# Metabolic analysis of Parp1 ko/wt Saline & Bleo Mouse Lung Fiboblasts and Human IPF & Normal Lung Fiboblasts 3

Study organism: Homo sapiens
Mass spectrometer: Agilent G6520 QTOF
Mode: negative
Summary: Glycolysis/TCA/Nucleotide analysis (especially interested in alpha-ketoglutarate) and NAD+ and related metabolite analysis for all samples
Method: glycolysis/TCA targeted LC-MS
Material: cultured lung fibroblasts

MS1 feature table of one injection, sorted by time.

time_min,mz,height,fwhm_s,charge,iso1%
15.21,176.044,7.5e2,65,-,-
15.21,268.901,4.9e2,31,-,-
15.23,285.100,1.0e3,30,-,-
15.23,274.051,6.4e2,29,-,-
15.23,173.959,6.3e2,17,-,-
15.25,299.004,7.8e2,31,-,-
15.25,287.908,7.5e2,12,-,-
15.25,173.955,5.9e2,8,-,-
15.26,366.885,8.0e2,4,-,-
15.26,193.053,6.8e2,24,-,-
15.26,160.841,5.7e2,65,-,-
15.28,136.890,5.8e2,30,-,-
15.28,176.982,4.8e2,14,-,-
15.30,208.070,5.5e2,22,-,-
15.30,250.976,5.2e2,14,-,-
15.31,194.905,9.1e2,54,-,-
15.31,248.043,7.7e2,26,-,-
15.31,339.030,6.5e2,30,-,-
15.31,195.810,6.4e2,30,-,-
15.33,223.023,5.6e2,9,-,-
15.35,199.803,5.1e2,66,-,-
15.35,402.988,4.6e2,11,-,-
15.36,136.936,7.3e2,31,-,-
15.40,305.024,9.0e2,10,-,-
15.40,192.957,5.7e2,19,-,-
15.40,728.991,4.6e2,13,-,-
15.41,143.108,8.2e2,13,-,-
15.43,223.021,6.5e2,17,-,-
15.43,253.217,6.3e2,9,-,-
15.43,129.090,6.2e2,24,-,-
15.43,195.032,5.8e2,9,-,-
15.43,709.938,5.5e2,58,-,-
15.43,785.978,5.4e2,11,-,-
15.45,211.928,5.2e2,15,-,-
15.45,136.892,4.7e2,15,-,-
15.48,290.900,5.0e2,4,-,-
15.50,488.281,6.7e2,21,-,-
15.51,489.277,6.0e2,56,-,-
15.53,336.898,9.6e2,26,-,-
15.55,161.842,6.2e2,7,-,-
